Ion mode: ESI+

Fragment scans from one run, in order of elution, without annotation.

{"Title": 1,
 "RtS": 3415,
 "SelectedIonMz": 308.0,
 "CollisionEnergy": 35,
 "m_z": [280.0,244.1,266.0,202.0,245.1,209.1,175.1,208.1,216.1,238.1],
 "rel_int": [100,89,55,26,12,9,9,8,3,3]}

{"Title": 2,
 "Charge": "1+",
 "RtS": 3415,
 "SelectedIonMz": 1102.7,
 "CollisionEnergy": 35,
 "m_z": [666.2,665.2,1084.5,648.2,486.3,1044.4,647.4,607.4,892.3,485.3],
 "rel_int": [100,47,47,29,24,21,17,13,12,12]}

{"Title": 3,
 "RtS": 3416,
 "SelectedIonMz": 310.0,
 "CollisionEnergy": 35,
 "m_z": [281.9,246.1,268.0,244.1,204.0,202.1,245.4,247.1,209.1,177.2],
 "rel_int": [100,52,46,29,17,10,8,7,6,4]}

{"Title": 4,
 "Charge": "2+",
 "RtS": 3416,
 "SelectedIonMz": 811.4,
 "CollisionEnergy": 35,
 "m_z": [736.6,680.5,679.9,737.5,788.1,722.6,1164.5,1165.5,666.5,793.3],
 "rel_int": [100,34,25,17,15,14,14,12,10,8]}

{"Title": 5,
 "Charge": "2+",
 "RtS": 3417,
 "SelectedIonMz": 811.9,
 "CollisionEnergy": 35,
 "m_z": [737.3,680.5,736.7,788.8,738.0,666.5,1166.6,794.2,723.5,1165.6],
 "rel_int": [100,76,40,26,24,23,18,16,16,16]}

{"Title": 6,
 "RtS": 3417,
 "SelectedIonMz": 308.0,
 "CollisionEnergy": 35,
 "m_z": [280.0,244.1,266.0,202.1,245.1,209.1,208.2,175.0,180.2,216.1],
 "rel_int": [100,94,54,30,13,9,8,6,4,3]}

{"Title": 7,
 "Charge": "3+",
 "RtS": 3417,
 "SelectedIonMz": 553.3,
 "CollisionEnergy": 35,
 "m_z": [690.5,632.0,541.8,575.3,701.6,457.1,532.4,622.0,676.6,426.0],
 "rel_int": [100,48,33,30,29,29,26,23,23,20]}

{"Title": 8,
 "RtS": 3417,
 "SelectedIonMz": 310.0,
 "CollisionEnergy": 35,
 "m_z": [282.0,246.0,268.0,244.0,204.0,247.1,202.0,209.1,177.1,208.2],
 "rel_int": [100,59,45,26,21,8,7,6,5,4]}

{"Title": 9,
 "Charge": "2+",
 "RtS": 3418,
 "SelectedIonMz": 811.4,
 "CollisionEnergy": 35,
 "m_z": [736.9,680.2,680.9,1165.5,723.0,793.7,788.3,1066.6,1164.5,788.9],
 "rel_int": [100,40,15,13,11,11,9,8,6,6]}

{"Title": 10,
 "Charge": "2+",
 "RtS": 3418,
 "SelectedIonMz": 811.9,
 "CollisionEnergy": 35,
 "m_z": [737.1,680.6,789.0,1166.5,737.9,1165.4,723.2,666.9,681.4,794.4],
 "rel_int": [100,44,27,16,16,14,13,10,10,8]}

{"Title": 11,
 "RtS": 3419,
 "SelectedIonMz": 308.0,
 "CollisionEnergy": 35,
 "m_z": [280.0,244.1,266.0,202.0,245.1,209.2,175.0,208.1,180.2,238.1],
 "rel_int": [100,89,46,30,13,10,10,6,4,4]}

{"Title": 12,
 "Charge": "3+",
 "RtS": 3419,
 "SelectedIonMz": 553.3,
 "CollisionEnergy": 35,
 "m_z": [690.4,632.0,676.5,575.4,701.5,541.6,451.4,621.9,681.6,533.4],
 "rel_int": [100,84,57,43,33,32,31,24,24,23]}

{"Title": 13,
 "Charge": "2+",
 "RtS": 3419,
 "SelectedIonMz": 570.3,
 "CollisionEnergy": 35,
 "m_z": [541.5,561.5,506.0,539.5,483.0,491.8,548.5,440.5,408.4,492.4],
 "rel_int": [100,14,7,6,5,4,3,3,3,2]}

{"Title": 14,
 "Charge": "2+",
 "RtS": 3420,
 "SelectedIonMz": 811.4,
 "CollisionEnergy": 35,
 "m_z": [737.0,680.2,680.9,1165.5,666.2,788.4,722.7,736.3,1222.4,1066.5],
 "rel_int": [100,52,23,19,19,17,13,12,11,11]}

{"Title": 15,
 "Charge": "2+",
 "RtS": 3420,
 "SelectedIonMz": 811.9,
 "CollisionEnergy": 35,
 "m_z": [737.3,680.9,788.9,736.7,680.2,738.0,666.7,1166.6,1165.5,794.1],
 "rel_int": [100,54,37,37,30,29,22,21,14,13]}

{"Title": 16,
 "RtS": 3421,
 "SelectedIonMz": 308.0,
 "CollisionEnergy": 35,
 "m_z": [280.0,244.1,265.9,202.0,245.1,175.1,209.2,208.2,180.1,238.1],
 "rel_int": [100,90,45,28,12,9,9,8,4,2]}

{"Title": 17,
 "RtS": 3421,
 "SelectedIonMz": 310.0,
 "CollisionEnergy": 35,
 "m_z": [282.0,246.1,267.9,244.1,204.0,202.1,247.2,209.1,245.2,208.2],
 "rel_int": [100,61,49,29,17,10,8,6,6,5]}

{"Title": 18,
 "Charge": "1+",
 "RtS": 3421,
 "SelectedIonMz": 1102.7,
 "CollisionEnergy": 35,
 "m_z": [666.4,665.2,1084.5,648.3,485.3,486.3,647.2,1044.4,971.3,893.4],
 "rel_int": [100,87,62,36,25,23,22,14,12,12]}
